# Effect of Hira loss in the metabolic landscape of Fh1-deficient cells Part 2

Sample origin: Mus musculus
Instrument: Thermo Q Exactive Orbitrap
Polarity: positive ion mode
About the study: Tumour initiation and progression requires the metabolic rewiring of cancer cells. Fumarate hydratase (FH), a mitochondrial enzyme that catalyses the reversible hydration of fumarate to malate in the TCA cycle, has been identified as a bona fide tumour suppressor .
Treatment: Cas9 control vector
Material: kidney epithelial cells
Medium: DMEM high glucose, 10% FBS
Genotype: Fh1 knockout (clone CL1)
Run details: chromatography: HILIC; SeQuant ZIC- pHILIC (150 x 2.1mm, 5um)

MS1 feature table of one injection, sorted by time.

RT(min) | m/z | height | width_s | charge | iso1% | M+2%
5.05 | 150.010 | 1.3e5 | 9 | - | - | -
5.07 | 213.123 | 3.0e5 | 86 | - | - | -
5.07 | 177.055 | 1.2e5 | 10 | - | - | -
5.07 | 223.129 | 1.2e5 | 13 | - | - | -
5.09 | 123.055 | 9.1e5 | 59 | - | - | -
5.09 | 119.016 | 2.8e5 | 23 | - | - | -
5.11 | 136.043 | 1.2e5 | 11 | - | - | -
5.13 | 401.195 | 1.6e5 | 6 | - | - | -
5.15 | 188.060 | 1.9e5 | 15 | - | - | -
5.15 | 401.247 | 1.6e5 | 55 | - | - | -
5.17 | 177.069 | 8.9e5 | 23 | - | - | -
5.17 | 95.060 | 2.8e5 | 200 | - | - | -
5.17 | 176.092 | 1.7e5 | 19 | - | - | -
5.17 | 205.084 | 1.5e5 | 16 | - | - | -
5.17 | 125.107 | 1.4e5 | 11 | - | - | -
5.17 | 215.023 | 1.3e5 | 15 | - | - | -
5.19 | 221.092 | 4.4e5 | 19 | - | - | -
5.19 | 130.065 | 4.4e5 | 19 | - | - | -
5.19 | 243.053 | 2.4e5 | 16 | - | - | -
5.19 | 219.076 | 2.4e5 | 15 | - | - | -
5.19 | 157.076 | 2.2e5 | 10 | - | - | -
5.19 | 212.063 | 2.1e5 | 29 | - | - | -
5.19 | 404.236 | 2.1e5 | 67 | - | - | -
5.19 | 205.066 | 1.9e5 | 11 | - | - | -
5.19 | 212.109 | 1.7e5 | 50 | - | - | -
5.19 | 158.084 | 1.4e5 | 8 | - | - | -
5.19 | 205.126 | 1.4e5 | 5 | - | - | -
5.19 | 160.076 | 1.3e5 | 16 | - | - | -
5.19 | 168.069 | 1.3e5 | 19 | - | - | -
5.21 | 205.105 | 3.2e5 | 18 | - | - | -
5.21 | 194.102 | 2.5e5 | 16 | - | - | -
5.21 | 460.149 | 2.3e5 | 29 | - | - | -
5.21 | 438.166 | 1.8e5 | 21 | - | - | -
5.21 | 218.092 | 1.7e5 | 15 | - | - | -
5.21 | 147.063 | 1.6e5 | 15 | - | - | -
5.21 | 205.110 | 1.6e5 | 13 | - | - | -
5.21 | 252.048 | 1.3e5 | 35 | - | - | -
5.24 | 114.091 | 1.3e6 | 9 | 1 | 8 | -
5.24 | 227.079 | 8.2e5 | 19 | 1 | 13 | -
5.24 | 118.065 | 6.6e5 | 18 | 1 | 12 | -
5.24 | 88.076 | 5.6e5 | 14 | - | - | -
5.24 | 375.202 | 1.5e5 | 19 | - | - | -
5.26 | 409.187 | 1.3e6 | 15 | 1 | 26 | -
5.26 | 144.081 | 7.3e5 | 20 | 1 | 10 | -
5.26 | 249.061 | 4.4e5 | 25 | - | - | -
5.26 | 443.229 | 3.9e5 | 19 | 1 | 22 | -
5.26 | 431.169 | 2.1e5 | 20 | - | - | -
5.26 | 276.119 | 1.2e5 | 9 | - | - | -
5.28 | 146.060 | 1.4e6 | 20 | - | - | -
5.28 | 79.021 | 7.9e5 | 5 | - | - | -
5.28 | 132.081 | 7.7e5 | 19 | 1 | 11 | -
5.28 | 139.050 | 6.5e5 | 39 | - | - | -
5.28 | 98.984 | 6.0e5 | 24 | - | - | -
5.28 | 206.095 | 4.0e5 | 18 | - | - | -
5.28 | 204.087 | 3.5e5 | 53 | - | - | -
5.28 | 170.060 | 3.3e5 | 18 | - | - | -
5.28 | 246.124 | 2.8e5 | 19 | - | - | -
5.28 | 138.055 | 2.4e5 | 26 | - | - | -
5.28 | 398.174 | 2.0e5 | 15 | - | - | -
5.28 | 170.117 | 1.9e5 | 30 | - | - | -
5.28 | 143.073 | 1.8e5 | 16 | - | - | -
5.28 | 136.112 | 1.8e5 | 48 | - | - | -
5.28 | 212.009 | 1.5e5 | 10 | - | - | -
5.28 | 256.165 | 1.4e5 | 52 | - | - | -
5.30 | 199.105 | 4.6e5 | 15 | - | - | -
5.30 | 275.103 | 2.4e5 | 74 | - | - | -
5.30 | 587.307 | 1.9e5 | 19 | - | - | -
5.30 | 237.169 | 1.9e5 | 172 | - | - | -
5.30 | 222.097 | 1.6e5 | 31 | - | - | -
5.30 | 158.081 | 1.4e5 | 49 | - | - | -
5.30 | 189.067 | 1.3e5 | 18 | - | - | -
5.30 | 384.221 | 1.2e5 | 44 | - | - | -
5.30 | 521.336 | 1.2e5 | 49 | - | - | -
5.32 | 146.980 | 2.6e5 | 111 | - | - | -
5.32 | 228.098 | 2.0e5 | 33 | - | - | -
5.32 | 257.124 | 1.9e5 | 28 | - | - | -
5.32 | 139.073 | 1.7e5 | 15 | - | - | -
5.32 | 186.076 | 1.6e5 | 44 | - | - | -
5.32 | 531.098 | 1.4e5 | 13 | - | - | -
5.34 | 88.076 | 6.0e5 | 9 | - | - | -
5.34 | 157.061 | 2.9e5 | 39 | - | - | -
5.34 | 224.113 | 2.9e5 | 23 | - | - | -
5.34 | 183.102 | 1.2e5 | 50 | - | - | -
5.36 | 114.091 | 1.2e6 | 23 | - | - | -
5.36 | 216.066 | 2.5e5 | 54 | - | - | -
5.36 | 175.086 | 2.1e5 | 15 | - | - | -
5.36 | 111.055 | 1.9e5 | 60 | - | - | -
5.38 | 223.108 | 9.6e5 | 19 | - | - | -
5.38 | 329.159 | 1.3e5 | 29 | - | - | -
5.42 | 315.158 | 5.5e5 | 47 | - | - | -
5.45 | 204.134 | 2.5e5 | 29 | - | - | -
5.45 | 134.081 | 1.4e5 | 24 | - | - | -
5.45 | 217.068 | 1.2e5 | 18 | - | - | -
5.47 | 88.076 | 6.6e5 | 5 | - | - | -
5.47 | 342.202 | 2.1e5 | 42 | - | - | -
5.49 | 405.201 | 1.6e5 | 18 | - | - | -
5.51 | 129.102 | 1.2e5 | 30 | - | - | -
5.53 | 210.134 | 3.5e5 | 49 | - | - | -
5.53 | 266.075 | 1.5e5 | 18 | - | - | -
5.53 | 205.118 | 1.5e5 | 23 | - | - | -
